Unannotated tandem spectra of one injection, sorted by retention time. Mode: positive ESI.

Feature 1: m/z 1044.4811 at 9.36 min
strong (>30%): 146.9802 782.5602 783.5754
medium (5-30%): 184.0709 599.4969 600.5012 723.3801 723.4815 724.4367 724.4922 773.5249 780.5148 782.4081 784.5781 808.5616 840.5405 841.5444 918.5453

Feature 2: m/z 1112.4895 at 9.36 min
strong (>30%): 782.5648 783.5682
medium (5-30%): 146.9788 184.0679 226.9527 599.4877 723.4971 724.4975 782.3989 782.4432 783.4888 784.5645 832.5873 833.5685 840.5397 851.5150
weak (<5%): 625.4932 808.5692

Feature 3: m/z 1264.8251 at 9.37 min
strong (>30%): 782.5609 783.5670
medium (5-30%): 723.4859 724.4850 756.5622 782.3467 783.4600 784.5754 802.0003 808.5992 809.4637 832.5247 835.6470 840.5285 850.4654 850.5509 851.5714 852.5481

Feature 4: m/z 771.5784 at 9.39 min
strong (>30%): 184.0716
medium (5-30%): 146.9818 185.0755 599.5048 724.5051 760.5784 761.5989
weak (<5%): 164.0091 194.9974 195.0155 467.2570 551.5113 577.5439 698.4753 723.4922 757.5606 760.5272 768.5704

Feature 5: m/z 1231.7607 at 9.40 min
strong (>30%): 782.5687 783.5566
medium (5-30%): 146.9841 184.0614 599.4942 600.4861 723.4807 724.4879 784.5458 808.5844 809.5897 832.5389 832.5762 833.5921 835.6568 850.5610 1229.7357 1231.7457

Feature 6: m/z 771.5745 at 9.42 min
strong (>30%): 184.0722
medium (5-30%): 146.9804 195.0036 226.9475 599.4916 600.5054 723.4907 724.5037 760.5739 761.5888 762.5905
weak (<5%): 185.0758 560.5048 577.4849 577.5283 697.4716 724.4489 725.4888

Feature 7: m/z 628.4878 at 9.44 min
strong (>30%): 560.5018 561.5023
medium (5-30%): 204.0592 218.9240 349.1219 562.2763 562.4787 562.5253 626.4360 626.4981 626.6123
weak (<5%): 560.3025

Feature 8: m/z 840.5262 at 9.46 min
strong (>30%): 146.9817 599.5001 723.4884 782.5658
medium (5-30%): 164.9881 184.0700 226.9490 467.2567 577.4617 577.5131 578.5114 600.4999 724.4886 725.5024 782.4371 783.5700 784.5176 784.5790

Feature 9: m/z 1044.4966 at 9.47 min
strong (>30%): 782.5707 783.5673
medium (5-30%): 146.9821 184.0720 577.5169 599.3984 599.4999 723.5040 724.4906 756.5345 782.3265 782.4375 784.5578 784.5972 785.5762 840.5180 850.5551
weak (<5%): 784.4826

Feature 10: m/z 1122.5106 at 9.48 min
strong (>30%): 782.5673 783.5769
medium (5-30%): 146.9821 164.9870 216.9252 226.9497 599.4769 600.4861 723.4242 723.4874 724.5226 725.4935 782.3923 783.4745 784.5707 808.5781 850.5274 851.5447

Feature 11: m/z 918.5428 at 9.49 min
strong (>30%): 146.9818 599.4988 723.4987 782.5647 783.5712
medium (5-30%): 164.9907 577.5101 600.5056 724.4938 725.5045 782.4586 784.5710
weak (<5%): 147.9870 239.2238 467.2623 578.4197 578.5343 599.4066

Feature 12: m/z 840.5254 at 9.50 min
strong (>30%): 146.9798 599.4980 723.4872 782.5717 783.5665
medium (5-30%): 164.9945 184.0710 226.9548 577.5015 578.5042 600.5047 601.5166 724.3903 724.5093 725.4836 784.5086 784.5567 840.5266

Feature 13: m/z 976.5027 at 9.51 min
strong (>30%): 146.9841 782.5652 783.5644
medium (5-30%): 577.5216 578.5270 599.4907 600.4986 723.4895 724.4921 784.5795 840.4711 840.5116
weak (<5%): 218.9231 226.9484 723.3635 783.4453 833.5821 840.4140

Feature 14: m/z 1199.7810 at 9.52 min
strong (>30%): 1199.7701
medium (5-30%): 146.9800 782.5636 783.5663 1197.7179 1197.7915
weak (<5%): 184.0768 600.4981 723.4126 723.4512 723.5028 724.4693 724.5090 782.4506 783.4316 806.5947 850.5634 1195.8625

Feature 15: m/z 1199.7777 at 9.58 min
strong (>30%): 782.5441 783.5781 1197.7677 1199.7843
medium (5-30%): 146.9805 362.9334 599.4969 723.4936 724.5063 782.4691 783.4941 784.5661 808.4744 809.5967 810.6179 832.5422 832.5712 834.5483

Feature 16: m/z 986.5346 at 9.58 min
strong (>30%): 723.4904 782.5629 783.5652
medium (5-30%): 146.9814 599.4036 599.4980 600.4533 600.4966 724.4893 783.4550 784.5760 785.5856
weak (<5%): 577.4454 723.3633 725.5185 780.5505 782.3857 851.5839

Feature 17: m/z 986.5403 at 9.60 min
strong (>30%): 782.5690 783.5725
medium (5-30%): 146.9843 577.5300 578.5204 599.4352 599.5076 600.5201 723.4059 723.4954 724.5005 782.4495 783.4119 784.5768 850.5247
weak (<5%): 601.4985 725.5048 808.5765

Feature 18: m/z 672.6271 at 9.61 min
strong (>30%): 672.6287
medium (5-30%): 200.9524 215.9471 216.9166 352.8745 604.5420 605.5317

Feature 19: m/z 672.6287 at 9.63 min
strong (>30%): 672.6212
medium (5-30%): 135.0027 216.9182 226.9564
weak (<5%): 274.8793 312.2839 313.3388 420.2208

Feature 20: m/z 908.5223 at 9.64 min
strong (>30%): 146.9806 599.5008 723.4921 782.5623 783.5662
medium (5-30%): 226.9506 430.9204 577.5174 578.5287 599.4208 600.5009 701.5220 724.4187 724.4935 780.5702 783.3719 783.4875 784.5535

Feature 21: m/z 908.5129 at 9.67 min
strong (>30%): 146.9817 599.5020 723.5007 782.5659 783.5714
medium (5-30%): 164.9892 226.9515 577.4801 577.5350 578.5255 600.4928 724.4981 725.4860 770.5650 782.3265 782.4323 784.5696
weak (<5%): 840.5435

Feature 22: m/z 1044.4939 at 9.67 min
strong (>30%): 146.9813 782.5641 783.5656
medium (5-30%): 184.0747 577.5241 578.5098 599.4993 600.4974 723.4960 724.4803 784.5873 808.5634 840.5180 850.5494
weak (<5%): 226.9490 599.4538 723.4078 842.5433

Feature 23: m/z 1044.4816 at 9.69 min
strong (>30%): 782.5656 783.5715
medium (5-30%): 146.9662 146.9873 599.4932 600.4721 600.4976 723.4974 724.4748 782.4069 784.5880
weak (<5%): 158.9652 226.9471 577.4863 750.5519 832.5994 840.5439 910.5360

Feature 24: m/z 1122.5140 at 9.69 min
strong (>30%): 782.5664 783.5820
medium (5-30%): 146.9807 226.9532 577.5251 599.5001 600.4961 723.4285 723.4961 724.4931 784.5790 808.5248 808.5647 850.4888 850.5525 851.5417 851.5771
weak (<5%): 810.6207

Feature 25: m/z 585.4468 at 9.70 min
strong (>30%): 585.4501
medium (5-30%): 134.9951 282.2803 345.2142 529.3685 583.2124

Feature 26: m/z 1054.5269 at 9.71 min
strong (>30%): 782.5682 783.5724
medium (5-30%): 146.9809 577.5192 599.5069 600.5058 723.4211 723.4946 724.4969 749.5098 784.5706 808.5876 809.6025 850.5516
weak (<5%): 578.5205 756.5508 782.3934 783.4169

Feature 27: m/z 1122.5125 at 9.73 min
strong (>30%): 782.5684 783.5701
medium (5-30%): 146.9808 599.5184 723.4536 723.5035 724.4916 782.4619 783.3673 784.5049 784.5690 785.5639 808.5973 850.5449 851.5746
weak (<5%): 226.9427 725.5043 852.5609

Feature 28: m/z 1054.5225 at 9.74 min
strong (>30%): 782.5699 783.5652
medium (5-30%): 146.9837 599.5005 600.4741 600.5138 723.3996 723.4868 724.4392 724.4911 782.4032 784.5666 850.5320 851.5355
weak (<5%): 578.5113 725.4795 783.4487 808.5586

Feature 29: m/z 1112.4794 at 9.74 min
strong (>30%): 782.5696 783.5643
medium (5-30%): 146.9805 226.9462 577.5123 599.4467 599.4932 723.4965 724.4639 783.4636 784.5146 784.5734 840.5269 841.5453 850.5850
weak (<5%): 164.9953 782.3577 832.5627

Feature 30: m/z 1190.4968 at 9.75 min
strong (>30%): 782.5673 783.5729
medium (5-30%): 146.9805 184.0763 599.4970 723.4922 724.4805 784.5799 850.5413 851.5633
weak (<5%): 600.5063 725.5428 782.3879 809.5644 809.6100 832.5728 833.6052 836.6624

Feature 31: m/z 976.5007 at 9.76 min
strong (>30%): 146.9836 723.4991 782.5742 783.5721
medium (5-30%): 216.9194 226.9470 362.9130 578.5223 599.4357 599.4981 600.4885 724.4810 782.4272 783.4937 784.5392 784.5898 840.5250 841.5423

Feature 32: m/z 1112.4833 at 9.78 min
strong (>30%): 782.5741 783.5677
medium (5-30%): 146.9824 184.0728 226.9482 362.9250 577.5160 599.5006 723.4481 723.4966 724.4868 725.5114 783.4633 784.5728 840.5339 841.5171 850.5859 851.5562

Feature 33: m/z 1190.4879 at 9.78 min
strong (>30%): 782.5698 783.5662
medium (5-30%): 146.9825 184.0730 226.9484 599.4726 723.4335 723.4892 724.5077 782.3994 783.4254 784.5554 784.5941 808.6219 832.6006 850.5662 851.5618 918.5154

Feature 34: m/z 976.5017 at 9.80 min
strong (>30%): 146.9779 723.4862 782.5654 783.5708
medium (5-30%): 226.9496 362.9338 430.9161 577.4514 577.5196 599.3618 599.5050 724.4579 724.5059 725.5229 783.4633 784.5839 840.5146
weak (<5%): 808.5806

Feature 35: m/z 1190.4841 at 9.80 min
strong (>30%): 782.5656 783.5767
medium (5-30%): 146.9824 599.4913 600.5038 723.4908 724.4897 773.5181 780.5618 782.4050 783.4318 784.5104 784.5856 808.5852 832.5753 850.5124 850.5515 851.5540

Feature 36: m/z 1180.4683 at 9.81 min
strong (>30%): 782.5612 783.5804
medium (5-30%): 184.0770 723.5031 782.4352 783.4596 784.5708 808.6082 809.5940 810.5903 810.6290 811.5958 832.5885 833.5593 840.5309 850.4959 850.5441 851.5273

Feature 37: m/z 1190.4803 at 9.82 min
strong (>30%): 782.5704 783.5658
medium (5-30%): 146.9815 599.5033 723.4874 724.5058 782.4044 783.4669 784.5137 784.5734 809.5935 836.6688 840.5378 850.5613
weak (<5%): 756.5388 770.5588 833.5931 851.5581

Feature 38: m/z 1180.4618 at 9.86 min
strong (>30%): 782.5676 783.5800
medium (5-30%): 146.9793 184.0758 226.9510 599.4830 723.4510 723.5027 724.5113 773.5309 780.5724 784.5649 808.5773 809.5880 832.5858 840.4926 840.5322 850.5587

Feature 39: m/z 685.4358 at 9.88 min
strong (>30%): 685.4345

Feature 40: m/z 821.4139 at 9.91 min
strong (>30%): 685.4377 686.4396
medium (5-30%): 687.4392
weak (<5%): 146.9814 153.1311 156.1417 157.0778 158.1015 163.0949 184.0765 216.9241 685.2321

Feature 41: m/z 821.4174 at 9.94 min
strong (>30%): 685.4344 686.4409
medium (5-30%): 146.9813 157.0866 184.0751 216.9275 226.9373 687.4487 756.4941 756.5443
weak (<5%): 153.1419 158.9668 162.0964 218.9219 294.9347 410.8611 685.2524 697.4711

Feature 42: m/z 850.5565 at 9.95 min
strong (>30%): 146.9817 599.4975 723.4909 782.5739 783.5732
medium (5-30%): 164.9912 185.1147 216.9238 226.9515 577.5211 578.5148 600.5061 723.3669 724.4941 725.5051 782.4402 784.5617 784.5829

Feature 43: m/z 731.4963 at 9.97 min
strong (>30%): 184.0737 687.4354
medium (5-30%): 184.0428 685.4393 686.3802 686.4372 688.4456
weak (<5%): 134.9909 200.9561 216.9261 226.9358 254.9737 495.2454 599.5111 663.4614 687.2747 689.4583 729.6343

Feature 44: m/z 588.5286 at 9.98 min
strong (>30%): 588.5236
medium (5-30%): 200.9460 216.9117
weak (<5%): 178.0139 209.1188 585.4578

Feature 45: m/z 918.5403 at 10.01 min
strong (>30%): 146.9809 599.4999 723.5012 782.5659 783.5663
medium (5-30%): 164.9901 216.9151 226.9525 577.5236 578.5211 600.4973 601.4952 723.4105 724.4843 782.3748 784.5162 784.5748 785.5873

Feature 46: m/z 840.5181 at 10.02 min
strong (>30%): 146.9803 226.9518 723.4856 782.5696 783.5854
medium (5-30%): 164.9868 184.0737 430.9175 467.2533 577.5037 578.5200 579.5259 599.4885 600.4988 724.4858 782.3511 784.5732 837.6466

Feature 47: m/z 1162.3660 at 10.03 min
strong (>30%): 782.5715 783.5730
medium (5-30%): 184.0492 184.0768 226.9525 362.9245 422.8693 723.4895 756.5696 782.3582 784.5391 808.5939 832.5768 833.5568 840.5387 850.5756 900.5737 918.5543

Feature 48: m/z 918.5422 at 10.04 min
strong (>30%): 146.9815 599.5011 723.4908 782.5709 783.5729
medium (5-30%): 164.9929 226.9572 577.5138 578.5088 599.3954 600.4698 600.5085 601.5062 723.3289 724.5016 725.4845 784.5745
weak (<5%): 579.5079

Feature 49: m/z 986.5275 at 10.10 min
strong (>30%): 782.5717 783.5699
medium (5-30%): 146.9825 577.5117 578.5156 599.4988 600.4941 723.4840 724.4980 784.5219 784.5662 851.5462
weak (<5%): 723.3519 725.4918 780.5396 782.3838 785.5525 848.6328

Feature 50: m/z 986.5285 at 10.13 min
strong (>30%): 782.5649 783.5674
medium (5-30%): 146.9822 216.9172 226.9524 577.5166 599.5016 600.4985 723.4977 724.4921 784.5682 850.5548
weak (<5%): 577.4570 782.3027 782.3557 783.4219 808.5707 809.6078

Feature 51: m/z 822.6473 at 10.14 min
strong (>30%): 146.9840 822.6413
medium (5-30%): 121.1040 176.9937 184.0706 216.9203 218.9149 226.9446 262.9511 352.8860 412.8694 422.8720 561.2686 573.4834 574.4768 685.4385 697.4833 756.5416

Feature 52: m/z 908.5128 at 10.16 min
strong (>30%): 146.9813 226.9500 599.4934 723.4936 782.5673 783.5613
medium (5-30%): 352.8964 362.8806 362.9220 422.8835 430.8693 430.9170 577.4808 577.5159 599.4107 600.5074 724.4883 784.5773

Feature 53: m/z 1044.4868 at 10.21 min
strong (>30%): 782.5669 783.5668
medium (5-30%): 146.9785 226.9520 270.9733 362.9138 430.9070 599.4852 600.4961 723.4056 723.4734 724.4894 782.4454 783.3825 783.4960 784.5777 808.5625 840.5198

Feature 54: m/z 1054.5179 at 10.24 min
strong (>30%): 782.5698 783.5738
medium (5-30%): 146.9807 226.9486 599.4510 599.5037 600.5007 723.4935 724.4907 782.5013 783.4829 784.5123 784.5822 850.5739
weak (<5%): 430.9149 577.5185 782.2853 851.5582

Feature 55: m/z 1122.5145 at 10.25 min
strong (>30%): 782.5689 783.5717
medium (5-30%): 146.9809 599.5071 723.4842 723.5289 783.5035 784.5823 850.5395 851.5484
weak (<5%): 226.9534 294.9313 566.9025 628.5173 724.5065 780.5046 808.5786 810.5961

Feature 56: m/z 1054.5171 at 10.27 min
strong (>30%): 782.5640 783.5719
medium (5-30%): 146.9820 226.9538 599.4973 723.5005 724.4947 784.5811
weak (<5%): 467.2618 577.5093 600.4984 749.4890 756.5674 780.5518 782.3761 784.4929 850.3639 850.5514

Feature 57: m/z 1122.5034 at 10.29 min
strong (>30%): 782.5637 783.5690 850.5604
medium (5-30%): 226.9496 362.9201 430.9105 724.4980 782.4085 784.5820 808.5814 809.6005 835.6724 850.3969 851.5630 852.5651 918.5236
weak (<5%): 809.5573 851.4218

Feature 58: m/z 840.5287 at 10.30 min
strong (>30%): 146.9820 226.9511 723.4929 782.5604 783.5621
medium (5-30%): 146.9514 158.9657 184.0727 294.9310 362.9274 430.9265 577.5325 599.4727 599.4996 600.5062 724.5020 782.4527 784.5580

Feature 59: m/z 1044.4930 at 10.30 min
strong (>30%): 723.4962 782.5690 783.5639
medium (5-30%): 146.9841 158.9632 216.9180 226.9466 362.9315 430.8916 599.4935 600.4910 724.3959 724.5008 724.5522 784.5457 784.5777 808.5802 850.5524

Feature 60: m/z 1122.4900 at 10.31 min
strong (>30%): 782.5665 783.5654
medium (5-30%): 146.9796 599.4979 723.4529 723.4919 724.4509 724.5067 782.3736 782.4401 784.4713 784.5636 850.5540 851.5561
weak (<5%): 226.9594 430.9250 808.5670 809.5856

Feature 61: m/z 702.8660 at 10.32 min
strong (>30%): 226.9506
medium (5-30%): 158.9629 218.9126 227.9525 294.8911 294.9402 362.9232 430.9068 699.6232
weak (<5%): 167.0162 200.9532 244.9331 324.1273 635.5477

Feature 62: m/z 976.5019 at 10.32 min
strong (>30%): 226.9526 723.4872 782.5682 783.5701
medium (5-30%): 146.9829 216.9191 226.9059 362.8838 362.9137 430.9109 577.5201 599.4918 600.4936 724.4761 782.4000 782.4521 784.5825 840.5328

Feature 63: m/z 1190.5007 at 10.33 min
strong (>30%): 782.5673 783.5727
medium (5-30%): 226.9485 430.9014 599.5028 723.4871 756.5494 782.4557 784.5673 808.5853 832.5880 850.5591 851.5668
weak (<5%): 184.0733 362.9302 498.8932 773.5046 918.5477

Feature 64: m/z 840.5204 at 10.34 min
strong (>30%): 146.9821 226.9526 599.5054 782.5559
medium (5-30%): 158.9684 184.0705 216.9232 362.9148 430.9041 577.5244 578.5382 599.3994 600.4915 723.4156 723.4852 724.4981 783.5512 784.5721

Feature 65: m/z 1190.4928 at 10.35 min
strong (>30%): 782.5707 783.5571
medium (5-30%): 146.9846 184.0798 226.9551 599.5122 646.8098 692.8317 723.4985 749.4984 756.5344 783.4526 784.5962 808.5854 809.5564 850.5391 851.5495 918.5385

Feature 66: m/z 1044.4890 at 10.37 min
strong (>30%): 782.5621
medium (5-30%): 146.9766 158.9711 164.9906 216.9153 226.9315 226.9530 362.9295 430.9080 599.4593 599.4991 600.4860 634.8834 723.4943 724.5133 782.4559 783.5568 784.5773

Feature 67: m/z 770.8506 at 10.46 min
strong (>30%): 184.0723 226.9487
medium (5-30%): 146.9841 158.9606 294.9314 336.9395 362.9192 362.9348 430.9190 577.5252
weak (<5%): 226.8861 239.2426 270.9862 294.8982 297.9641 430.8838 599.4938 723.4996

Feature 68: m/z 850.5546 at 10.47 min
strong (>30%): 146.9812 577.5184 599.5004 723.4910 782.5665 783.5743
medium (5-30%): 164.9939 226.9471 467.2369 578.4932 578.5334 600.5015 601.4963 723.3375 724.4071 724.4940 725.5016 784.5768

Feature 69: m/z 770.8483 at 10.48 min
strong (>30%): 184.0730 226.9504
medium (5-30%): 146.9772 158.9600 195.0010 216.9222 227.9575 228.9557 294.9311 362.8595 362.9262 430.9153
weak (<5%): 303.0447 420.8652 491.4001 498.9128 577.5106 697.4319

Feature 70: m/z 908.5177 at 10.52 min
strong (>30%): 226.9510 782.5653
medium (5-30%): 146.9812 158.9529 158.9711 226.8990 294.9345 362.9212 420.8790 430.8781 430.9179 577.5219 599.4990 723.4805 782.4044 783.5692 836.6650 837.6817

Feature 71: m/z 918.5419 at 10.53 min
strong (>30%): 146.9810 723.4932 782.5703 783.5736
medium (5-30%): 226.9505 577.5093 578.5201 599.5039 600.5016 724.4407 724.4967 725.5112 782.3806 782.4628 784.5801
weak (<5%): 578.4850 599.4116 723.3481

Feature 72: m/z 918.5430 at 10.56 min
strong (>30%): 146.9829 599.4977 723.4890 782.5645 783.5693
medium (5-30%): 164.9914 226.9496 467.2511 577.4672 577.5180 578.5231 600.4153 600.5109 723.3823 724.4929 725.5037 783.4916 784.5742

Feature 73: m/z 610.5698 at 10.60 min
strong (>30%): 283.2602
medium (5-30%): 135.0022 158.9565 200.9501 226.9484 255.2282 270.9772 284.2650 336.9283 610.5724
weak (<5%): 136.0044 176.0676 202.9990 216.9242 242.0695 343.2361 565.5792 608.5242

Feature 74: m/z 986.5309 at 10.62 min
strong (>30%): 723.4910 782.5668 783.5588
medium (5-30%): 146.9797 226.9478 577.5165 599.5057 600.5018 724.4995 784.5704
weak (<5%): 135.0011 164.9958 226.8831 578.5345 723.4025 724.4397 783.4573 850.5689

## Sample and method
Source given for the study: animalia
MS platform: maXis
Preparation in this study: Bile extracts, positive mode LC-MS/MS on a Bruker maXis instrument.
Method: positive mode LC-MS/MS, maXis
Material: bile
Project: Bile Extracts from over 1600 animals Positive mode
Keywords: Bile Acids, Animals, Bile Salts
